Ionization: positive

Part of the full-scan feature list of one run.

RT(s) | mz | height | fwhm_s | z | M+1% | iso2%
1050 | 124.090 | 1.5e1 | 2 | - | - | -
1050 | 110.017 | 9.1e0 | 9 | - | - | -
1051 | 576.558 | 2.4e1 | 9 | - | - | -
1051 | 111.019 | 1.7e1 | 21 | - | - | -
1051 | 173.080 | 1.0e1 | 4 | - | - | -
1051 | 549.516 | 9.0e0 | 5 | - | - | -
1051 | 586.536 | 1.2e1 | 5 | - | - | -
1051 | 659.631 | 8.1e0 | 4 | - | - | -
1052 | 580.587 | 3.6e1 | 15 | - | - | -
1052 | 568.587 | 2.9e1 | 8 | - | - | -
1052 | 147.936 | 1.6e1 | 9 | - | - | -
1052 | 663.679 | 1.4e1 | 5 | - | - | -
1052 | 635.648 | 1.2e1 | 7 | - | - | -
1052 | 369.305 | 6.9e0 | 2 | - | - | -
1052 | 141.962 | 3.1e1 | 7 | - | - | -
1052 | 552.560 | 3.1e1 | 6 | - | - | -
1052 | 536.534 | 1.9e1 | 6 | - | - | -
1052 | 112.017 | 8.1e0 | 7 | - | - | -
1053 | 620.623 | 3.0e1 | 7 | - | - | -
1053 | 215.131 | 2.2e1 | 11 | - | - | -
1053 | 593.592 | 1.9e1 | 3 | - | - | -
1053 | 686.659 | 1.7e1 | 3 | - | - | -
1053 | 602.566 | 2.1e1 | 3 | - | - | -
1053 | 591.580 | 2.0e1 | 4 | - | - | -
1053 | 399.307 | 1.9e1 | 4 | - | - | -
1053 | 619.603 | 1.6e1 | 3 | - | - | -
1053 | 355.293 | 1.5e1 | 3 | - | - | -
1054 | 596.612 | 2.6e1 | 6 | - | - | -
1054 | 633.601 | 1.7e1 | 4 | - | - | -
1054 | 331.220 | 1.4e1 | 5 | - | - | -
1054 | 531.394 | 1.9e1 | 6 | - | - | -
1054 | 540.559 | 1.7e1 | 3 | - | - | -
1054 | 112.090 | 1.7e1 | 8 | - | - | -
1054 | 243.129 | 1.0e1 | 4 | - | - | -
1055 | 182.196 | 4.4e1 | 3 | - | - | -
1055 | 413.281 | 2.4e1 | 7 | - | - | -
1055 | 603.552 | 1.0e1 | 3 | - | - | -
1055 | 595.598 | 1.8e1 | 4 | - | - | -
1055 | 157.085 | 1.3e1 | 7 | - | - | -
1055 | 492.469 | 9.1e0 | 4 | - | - | -
1056 | 145.988 | 3.4e1 | 6 | - | - | -
1056 | 129.991 | 3.2e1 | 16 | - | - | -
1056 | 610.631 | 3.0e1 | 11 | - | - | -
1056 | 663.462 | 2.0e1 | 7 | - | - | -
1056 | 229.141 | 1.8e1 | 5 | - | - | -
1056 | 190.989 | 2.0e1 | 5 | - | - | -
1056 | 530.848 | 1.9e1 | 3 | - | - | -
1056 | 593.579 | 1.8e1 | 5 | - | - | -
1056 | 510.497 | 1.7e1 | 5 | - | - | -
1056 | 197.979 | 1.3e1 | 3 | - | - | -
1056 | 587.544 | 1.0e1 | 4 | - | - | -
1057 | 608.611 | 3.5e1 | 6 | 1 | 43 | -
1057 | 586.551 | 1.3e1 | 4 | - | - | -
1057 | 506.476 | 1.0e1 | 6 | - | - | -
1057 | 466.436 | 7.1e0 | 5 | - | - | -
1057 | 217.110 | 2.6e1 | 9 | - | - | -
1057 | 605.898 | 1.9e1 | 8 | - | - | -
1057 | 467.100 | 1.1e1 | 2 | - | - | -
1057 | 675.656 | 7.7e0 | 4 | - | - | -
1058 | 579.567 | 1.7e1 | 13 | - | - | -
1058 | 702.881 | 4.6e1 | 4 | - | - | -
1058 | 770.860 | 2.8e1 | 6 | - | - | -
1058 | 590.562 | 2.5e1 | 5 | - | - | -
1058 | 622.615 | 2.4e1 | 4 | - | - | -
1058 | 773.815 | 1.5e1 | 4 | - | - | -
1058 | 605.589 | 1.3e1 | 6 | - | - | -
1059 | 498.905 | 4.6e1 | 6 | - | - | -
1059 | 566.891 | 4.2e1 | 5 | - | - | -
1059 | 722.588 | 2.8e1 | 7 | - | - | -
1059 | 588.559 | 2.4e1 | 5 | - | - | -
1059 | 401.944 | 2.2e1 | 4 | - | - | -
1059 | 633.618 | 1.6e1 | 4 | - | - | -
1059 | 512.521 | 1.5e1 | 6 | - | - | -
1059 | 540.535 | 2.0e1 | 3 | - | - | -
1059 | 614.574 | 1.6e1 | 5 | - | - | -
1059 | 304.975 | 1.4e1 | 4 | - | - | -
1059 | 583.598 | 1.3e1 | 4 | - | - | -
1060 | 566.572 | 3.5e1 | 10 | - | - | -
1060 | 537.924 | 2.5e1 | 3 | - | - | -
1060 | 530.843 | 1.9e1 | 5 | - | - | -
1060 | 676.670 | 1.8e1 | 4 | - | - | -
1060 | 600.542 | 1.5e1 | 4 | - | - | -
1060 | 809.871 | 1.0e1 | 5 | - | - | -
1060 | 945.865 | 8.1e0 | 4 | - | - | -
1060 | 550.536 | 2.9e1 | 10 | - | - | -
1060 | 660.649 | 2.7e1 | 6 | - | - | -
1060 | 938.771 | 1.6e1 | 3 | - | - | -
1060 | 553.556 | 1.5e1 | 4 | - | - | -
1060 | 577.566 | 1.3e1 | 4 | - | - | -
1060 | 691.715 | 1.1e1 | 4 | - | - | -
1060 | 547.497 | 7.1e0 | 6 | - | - | -
1061 | 634.620 | 3.2e1 | 8 | - | - | -
1061 | 644.610 | 2.1e1 | 3 | - | - | -
1061 | 548.511 | 2.1e1 | 4 | - | - | -
1061 | 589.553 | 1.6e1 | 5 | - | - | -
1061 | 393.286 | 7.1e0 | 4 | - | - | -
1061 | 690.693 | 1.9e1 | 9 | - | - | -
1062 | 594.601 | 3.4e1 | 8 | - | - | -
1062 | 580.575 | 3.2e1 | 8 | - | - | -
1062 | 536.517 | 2.1e1 | 4 | - | - | -
1062 | 124.089 | 1.3e1 | 4 | - | - | -
1062 | 902.740 | 1.1e1 | 4 | - | - | -
1062 | 582.598 | 3.2e1 | 7 | - | - | -
1062 | 646.644 | 2.6e1 | 3 | - | - | -
1063 | 605.574 | 1.8e1 | 3 | - | - | -
1063 | 664.678 | 1.6e1 | 5 | - | - | -
1063 | 227.956 | 8.1e0 | 5 | - | - | -
1063 | 636.647 | 2.8e1 | 6 | - | - | -
1063 | 630.607 | 2.1e1 | 6 | - | - | -
1063 | 567.570 | 1.3e1 | 3 | - | - | -
1063 | 575.400 | 8.3e0 | 4 | - | - | -
1064 | 620.621 | 4.1e1 | 8 | - | - | -
1064 | 606.601 | 3.5e1 | 10 | - | - | -
1064 | 578.572 | 3.5e1 | 13 | - | - | -
1064 | 217.110 | 3.0e1 | 4 | - | - | -
1064 | 215.128 | 2.7e1 | 3 | - | - | -
1064 | 656.614 | 1.0e1 | 4 | - | - | -
1064 | 564.554 | 3.3e1 | 13 | - | - | -
1064 | 604.586 | 2.8e1 | 6 | - | - | -
1064 | 575.532 | 1.3e1 | 6 | - | - | -
1065 | 326.878 | 2.0e1 | 6 | - | - | -
1065 | 688.664 | 1.5e1 | 4 | - | - | -
1065 | 592.594 | 3.2e1 | 4 | - | - | -
1065 | 129.992 | 3.0e1 | 7 | - | - | -
1065 | 609.454 | 2.9e1 | 5 | - | - | -
1065 | 590.561 | 2.8e1 | 4 | - | - | -
1065 | 510.513 | 2.6e1 | 5 | - | - | -
1065 | 624.655 | 2.4e1 | 8 | - | - | -
1065 | 526.537 | 2.0e1 | 5 | 1 | 55 | -
1065 | 603.553 | 1.1e1 | 4 | - | - | -
1065 | 171.145 | 1.0e1 | 3 | - | - | -
1066 | 580.590 | 3.7e1 | 3 | - | - | -
1066 | 610.633 | 2.8e1 | 4 | - | - | -
1066 | 550.545 | 2.7e1 | 4 | - | - | -
1066 | 229.147 | 1.6e1 | 3 | - | - | -
1066 | 170.102 | 1.3e1 | 5 | - | - | -
1066 | 566.565 | 3.5e1 | 3 | - | - | -
1066 | 674.652 | 1.9e1 | 3 | - | - | -
1066 | 331.212 | 1.3e1 | 4 | - | - | -
1067 | 593.584 | 2.1e1 | 6 | - | - | -
1068 | 609.620 | 1.9e1 | 6 | - | - | -
1069 | 672.655 | 2.7e1 | 5 | - | - | -
1069 | 570.737 | 3.5e1 | 4 | - | - | -
1069 | 722.592 | 3.3e1 | 8 | - | - | -
1069 | 611.658 | 2.5e1 | 3 | - | - | -
1070 | 652.655 | 2.5e1 | 4 | - | - | -
1070 | 643.625 | 1.8e1 | 5 | - | - | -
1070 | 387.808 | 3.1e1 | 3 | - | - | -
1070 | 158.006 | 2.4e1 | 6 | - | - | -
1070 | 476.741 | 1.5e1 | 5 | - | - | -
1071 | 475.732 | 3.0e1 | 5 | - | - | -
1071 | 163.992 | 2.8e1 | 8 | - | - | -
1071 | 434.723 | 2.8e1 | 8 | - | - | -
1071 | 516.741 | 2.3e1 | 4 | - | - | -
1071 | 124.961 | 2.5e1 | 4 | - | - | -
1072 | 446.724 | 2.3e1 | 5 | - | - | -
1072 | 697.606 | 1.2e1 | 5 | - | - | -
1073 | 341.812 | 3.4e1 | 4 | - | - | -
1073 | 412.775 | 2.2e1 | 4 | - | - | -
1073 | 521.687 | 1.4e1 | 5 | - | - | -
1073 | 133.931 | 4.5e1 | 5 | - | - | -
1073 | 425.773 | 3.7e1 | 4 | - | - | -
1074 | 432.743 | 1.0e1 | 3 | - | - | -
1075 | 420.798 | 4.5e1 | 8 | - | - | -
1075 | 110.521 | 3.9e1 | 14 | - | - | -
1075 | 117.938 | 2.2e1 | 5 | - | - | -
1075 | 102.015 | 1.1e1 | 5 | - | - | -
1075 | 300.906 | 3.7e1 | 5 | - | - | -
1075 | 122.972 | 9.1e0 | 4 | - | - | -
1076 | 130.009 | 1.0e1 | 5 | - | - | -
1076 | 153.002 | 1.9e1 | 11 | - | - | -
1076 | 127.459 | 1.4e1 | 6 | - | - | -
1076 | 113.019 | 1.0e1 | 8 | - | - | -
1077 | 138.996 | 2.6e1 | 5 | - | - | -
1077 | 404.810 | 2.5e1 | 4 | - | - | -
1077 | 570.728 | 1.5e1 | 4 | - | - | -
1077 | 217.869 | 1.4e1 | 7 | - | - | -
1077 | 399.256 | 5.1e0 | 3 | - | - | -
1077 | 163.994 | 1.5e1 | 7 | - | - | -
1077 | 289.899 | 1.3e1 | 5 | - | - | -
1077 | 302.911 | 1.1e1 | 5 | - | - | -
1077 | 419.799 | 1.0e1 | 5 | - | - | -
1078 | 109.021 | 1.8e1 | 8 | - | - | -
1078 | 136.465 | 1.4e1 | 11 | - | - | -
1078 | 206.932 | 8.4e0 | 5 | - | - | -
1078 | 613.653 | 5.5e0 | 6 | - | - | -
1078 | 143.964 | 4.4e1 | 11 | - | - | -
1078 | 148.470 | 1.6e1 | 6 | - | - | -
1078 | 134.478 | 7.5e0 | 3 | - | - | -
1079 | 145.933 | 4.3e1 | 9 | - | - | -
1079 | 183.992 | 3.0e1 | 6 | - | - | -
1079 | 111.518 | 1.9e1 | 3 | - | - | -
1079 | 206.434 | 1.8e1 | 7 | - | - | -
1079 | 409.787 | 1.7e1 | 8 | - | - | -
1079 | 225.898 | 7.1e0 | 3 | - | - | -
1079 | 260.878 | 3.7e1 | 7 | - | - | -
1079 | 146.976 | 2.0e1 | 11 | - | - | -
1079 | 305.903 | 2.0e1 | 5 | - | - | -
1079 | 554.722 | 1.3e1 | 4 | - | - | -
1079 | 245.866 | 1.1e1 | 5 | - | - | -
1079 | 103.962 | 1.0e1 | 4 | - | - | -
1080 | 299.914 | 4.4e1 | 7 | - | - | -
1080 | 117.938 | 2.8e1 | 13 | - | - | -
1080 | 478.735 | 1.5e1 | 3 | - | - | -
1080 | 112.522 | 7.1e0 | 3 | - | - | -
1080 | 116.982 | 4.1e0 | 7 | - | - | -
1080 | 276.899 | 3.5e1 | 11 | - | - | -
1080 | 201.004 | 2.1e1 | 5 | - | - | -
1080 | 121.964 | 4.2e0 | 5 | - | - | -
1081 | 288.896 | 2.0e1 | 5 | - | - | -
1081 | 160.981 | 1.5e1 | 4 | - | - | -
1081 | 257.893 | 1.4e1 | 8 | - | - | -
1081 | 126.963 | 1.8e1 | 5 | - | - | -
1081 | 190.974 | 9.1e0 | 4 | - | - | -
1082 | 298.818 | 8.1e0 | 6 | - | - | -
1083 | 109.024 | 1.7e1 | 6 | - | - | -
1083 | 174.971 | 6.1e0 | 3 | - | - | -
1083 | 123.958 | 4.7e0 | 3 | - | - | -
1084 | 304.896 | 4.4e1 | 6 | - | - | -
1084 | 115.967 | 4.5e1 | 13 | - | - | -
1084 | 642.645 | 7.1e0 | 6 | - | - | -
1084 | 105.957 | 6.0e0 | 4 | - | - | -
1084 | 278.906 | 5.1e0 | 3 | - | - | -
1085 | 406.790 | 2.4e1 | 4 | - | - | -
1085 | 155.988 | 2.0e1 | 6 | - | - | -
1085 | 131.974 | 1.8e1 | 3 | - | - | -
1085 | 380.816 | 6.4e0 | 3 | - | - | -
1085 | 152.954 | 3.0e0 | 3 | - | - | -
1085 | 113.020 | 5.1e0 | 7 | - | - | -
1086 | 509.722 | 3.4e1 | 9 | - | - | -
1086 | 100.011 | 1.3e1 | 6 | - | - | -
1086 | 108.961 | 1.0e1 | 12 | - | - | -
1086 | 147.971 | 3.0e1 | 7 | - | - | -
1086 | 479.719 | 1.0e1 | 6 | - | - | -
1087 | 112.019 | 2.8e1 | 5 | - | - | -
1087 | 153.953 | 1.0e1 | 4 | - | - | -
1087 | 244.876 | 3.2e1 | 6 | - | - | -
1087 | 525.729 | 1.5e1 | 4 | - | - | -
1088 | 305.902 | 2.3e1 | 5 | - | - | -
1088 | 131.970 | 2.0e1 | 6 | - | - | -
1088 | 109.019 | 1.0e1 | 3 | - | - | -
1088 | 213.892 | 5.1e0 | 5 | - | - | -
1088 | 111.517 | 4.1e0 | 3 | - | - | -
1088 | 115.972 | 4.6e1 | 10 | - | - | -
1088 | 143.965 | 4.6e1 | 9 | - | - | -
1088 | 332.790 | 8.1e0 | 4 | - | - | -
1088 | 376.806 | 8.1e0 | 6 | - | - | -
1088 | 125.959 | 6.1e0 | 4 | - | - | -
1089 | 241.886 | 3.0e1 | 7 | - | - | -
1089 | 138.998 | 7.1e0 | 4 | - | - | -
1089 | 299.908 | 1.2e1 | 5 | - | - | -
1089 | 272.888 | 7.1e0 | 3 | - | - | -
1089 | 161.973 | 3.0e0 | 3 | - | - | -
1089 | 407.806 | 3.0e0 | 4 | - | - | -
1090 | 263.874 | 4.0e1 | 10 | - | - | -
1090 | 184.986 | 2.9e1 | 4 | - | - | -
1090 | 270.892 | 1.2e1 | 6 | - | - | -
1090 | 142.890 | 4.1e0 | 5 | - | - | -
1091 | 193.927 | 1.3e1 | 3 | - | - | -
1091 | 235.879 | 1.1e1 | 5 | - | - | -
1091 | 160.977 | 8.3e0 | 4 | - | - | -
1091 | 107.962 | 4.1e0 | 4 | - | - | -
1092 | 225.893 | 4.1e0 | 5 | - | - | -
1092 | 158.003 | 1.4e1 | 5 | - | - | -
1093 | 291.860 | 1.1e1 | 5 | - | - | -
1093 | 671.636 | 5.5e0 | 4 | - | - | -
1093 | 538.708 | 5.1e0 | 4 | - | - | -
1093 | 318.805 | 1.9e1 | 6 | - | - | -
1093 | 131.974 | 1.5e1 | 9 | - | - | -
1093 | 420.793 | 1.2e1 | 5 | - | - | -
1094 | 305.901 | 1.4e1 | 4 | - | - | -
1094 | 184.981 | 1.9e1 | 5 | - | - | -
1094 | 117.967 | 9.4e0 | 5 | - | - | -
1094 | 226.895 | 3.0e0 | 5 | - | - | -
1095 | 453.782 | 2.3e1 | 4 | - | - | -
1095 | 275.888 | 1.9e1 | 5 | - | - | -
1095 | 140.997 | 1.1e1 | 8 | - | - | -
1095 | 108.960 | 7.1e0 | 3 | - | - | -
1095 | 110.973 | 6.1e0 | 3 | - | - | -
1096 | 241.891 | 2.2e1 | 7 | - | - | -
1096 | 126.967 | 2.1e1 | 4 | - | - | -
1096 | 244.868 | 1.5e1 | 5 | - | - | -
1096 | 112.018 | 1.4e1 | 6 | - | - | -
1096 | 412.771 | 6.1e0 | 6 | - | - | -
1096 | 455.770 | 5.1e0 | 4 | - | - | -
1097 | 115.971 | 2.1e1 | 7 | - | - | -
1097 | 154.996 | 2.8e1 | 4 | - | - | -
1097 | 156.970 | 1.9e1 | 6 | - | - | -
1097 | 176.970 | 7.8e0 | 5 | - | - | -
1097 | 471.800 | 4.3e0 | 2 | - | - | -
1098 | 139.028 | 3.0e0 | 5 | - | - | -
1099 | 152.996 | 5.1e0 | 5 | - | - | -
1099 | 308.880 | 4.1e0 | 8 | - | - | -
1099 | 102.021 | 6.1e0 | 7 | - | - | -
1100 | 304.892 | 1.9e1 | 3 | - | - | -
1100 | 135.947 | 1.0e1 | 7 | - | - | -
1100 | 421.800 | 6.1e0 | 3 | - | - | -
1101 | 149.951 | 1.2e1 | 9 | - | - | -
1101 | 144.980 | 1.0e1 | 4 | - | - | -
1101 | 195.920 | 8.1e0 | 2 | - | - | -
1101 | 140.968 | 1.3e1 | 3 | - | - | -
1101 | 264.875 | 7.1e0 | 4 | - | - | -
1102 | 146.935 | 1.3e1 | 4 | - | - | -
1102 | 193.928 | 1.3e1 | 3 | - | - | -
1102 | 148.980 | 6.1e0 | 4 | - | - | -
1103 | 275.893 | 1.5e1 | 4 | - | - | -
1103 | 126.965 | 1.0e1 | 5 | - | - | -
1103 | 105.966 | 5.7e0 | 4 | - | - | -
1103 | 117.939 | 2.7e1 | 13 | - | - | -
1103 | 101.962 | 6.1e0 | 3 | - | - | -
1104 | 262.865 | 1.5e1 | 4 | - | - | -
1104 | 406.796 | 8.1e0 | 4 | - | - | -
1104 | 278.894 | 4.1e0 | 3 | - | - | -
1104 | 133.929 | 3.0e0 | 7 | - | - | -
1104 | 100.507 | 1.0e1 | 11 | - | - | -
1105 | 111.967 | 1.8e1 | 5 | - | - | -
1105 | 365.794 | 4.1e0 | 5 | - | - | -
1106 | 217.862 | 8.1e0 | 4 | - | - | -
1106 | 176.973 | 5.1e0 | 3 | - | - | -
1106 | 299.888 | 5.1e0 | 5 | - | - | -
1106 | 131.972 | 1.0e1 | 6 | - | - | -
1107 | 293.841 | 3.0e0 | 3 | - | - | -
1107 | 108.962 | 3.0e0 | 9 | - | - | -
1107 | 509.713 | 3.0e0 | 2 | - | - | -
1108 | 145.936 | 4.1e1 | 10 | - | - | -
1108 | 114.967 | 3.2e1 | 4 | - | - | -
1108 | 107.955 | 1.4e1 | 6 | - | - | -
1108 | 151.964 | 4.1e0 | 5 | - | - | -
1108 | 263.873 | 3.0e1 | 4 | - | - | -
1108 | 276.895 | 1.9e1 | 3 | - | - | -
1108 | 453.795 | 1.4e1 | 7 | - | - | -
1108 | 100.934 | 8.1e0 | 11 | - | - | -
1109 | 143.959 | 3.7e1 | 10 | - | - | -
1109 | 140.965 | 1.3e1 | 5 | - | - | -
1109 | 100.011 | 4.1e0 | 2 | - | - | -
1109 | 326.867 | 3.0e0 | 4 | - | - | -
1109 | 113.916 | 3.0e0 | 5 | - | - | -
1110 | 304.891 | 1.1e1 | 4 | - | - | -
1110 | 140.997 | 9.1e0 | 4 | - | - | -
1110 | 114.073 | 3.0e0 | 3 | - | - | -
1110 | 100.939 | 1.1e1 | 3 | - | - | -
1110 | 256.897 | 6.1e0 | 5 | - | - | -
1110 | 301.905 | 5.1e0 | 6 | - | - | -
1110 | 151.964 | 4.1e0 | 5 | - | - | -
1110 | 138.983 | 3.3e0 | 4 | - | - | -
1111 | 156.969 | 1.8e1 | 10 | - | - | -
1111 | 260.883 | 8.1e0 | 3 | - | - | -
1111 | 242.885 | 7.1e0 | 5 | - | - | -
1111 | 131.926 | 6.1e0 | 5 | - | - | -
1111 | 182.983 | 3.8e1 | 10 | - | - | -
1111 | 112.966 | 1.1e1 | 4 | - | - | -
1113 | 115.968 | 1.2e1 | 6 | - | - | -
1113 | 158.005 | 9.1e0 | 6 | - | - | -
1113 | 341.859 | 3.0e0 | 4 | - | - | -
1113 | 161.972 | 4.1e0 | 4 | - | - | -
1114 | 100.509 | 5.1e0 | 10 | - | - | -
1115 | 303.888 | 1.6e1 | 4 | - | - | -
1115 | 111.019 | 7.1e0 | 4 | - | - | -
1115 | 304.884 | 6.1e0 | 4 | - | - | -
1115 | 145.936 | 4.1e1 | 7 | - | - | -
1115 | 144.971 | 6.7e0 | 4 | - | - | -
1116 | 135.947 | 2.1e1 | 5 | - | - | -
1116 | 154.965 | 1.4e1 | 3 | - | - | -
1116 | 116.948 | 6.8e0 | 6 | - | - | -
1117 | 139.967 | 4.3e1 | 8 | - | - | -
1117 | 276.899 | 1.7e1 | 4 | - | - | -
1117 | 126.959 | 8.2e0 | 6 | - | - | -
1118 | 107.950 | 1.4e1 | 4 | - | - | -
1118 | 187.959 | 6.1e0 | 5 | - | - | -
1118 | 145.931 | 3.5e1 | 9 | - | - | -
1118 | 470.815 | 4.1e0 | 7 | - | - | -
1118 | 108.958 | 4.1e0 | 5 | - | - | -
1120 | 420.797 | 6.1e0 | 6 | - | - | -
1120 | 195.914 | 8.1e0 | 3 | - | - | -
1121 | 115.979 | 8.1e0 | 4 | - | - | -
1121 | 512.844 | 7.3e0 | 4 | - | - | -
1121 | 310.853 | 7.1e0 | 3 | - | - | -
1121 | 259.889 | 1.0e1 | 5 | - | - | -
1121 | 339.855 | 3.0e0 | 4 | - | - | -
1122 | 137.960 | 4.1e0 | 6 | - | - | -
1122 | 100.936 | 9.7e0 | 4 | - | - | -
1123 | 258.887 | 3.3e1 | 6 | - | - | -
1123 | 304.900 | 9.1e0 | 3 | - | - | -
1123 | 111.975 | 8.6e0 | 6 | - | - | -
1123 | 171.996 | 4.1e0 | 4 | - | - | -
1123 | 106.990 | 3.0e0 | 5 | - | - | -
1124 | 159.968 | 2.7e1 | 3 | - | - | -
1125 | 103.958 | 5.1e0 | 5 | - | - | -
1125 | 281.062 | 7.1e0 | 3 | - | - | -
1125 | 171.154 | 3.0e0 | 3 | - | - | -
1125 | 157.042 | 3.0e0 | 5 | - | - | -
1125 | 285.908 | 3.0e0 | 4 | - | - | -
1126 | 363.796 | 7.8e0 | 5 | - | - | -
1127 | 146.937 | 2.2e1 | 7 | - | - | -
1127 | 262.860 | 1.2e1 | 5 | - | - | -
1127 | 260.899 | 7.1e0 | 6 | - | - | -
1127 | 142.697 | 3.0e0 | 5 | - | - | -
1128 | 258.892 | 3.3e1 | 4 | - | - | -
1128 | 235.870 | 9.1e0 | 4 | - | - | -
1128 | 236.945 | 6.1e0 | 7 | - | - | -
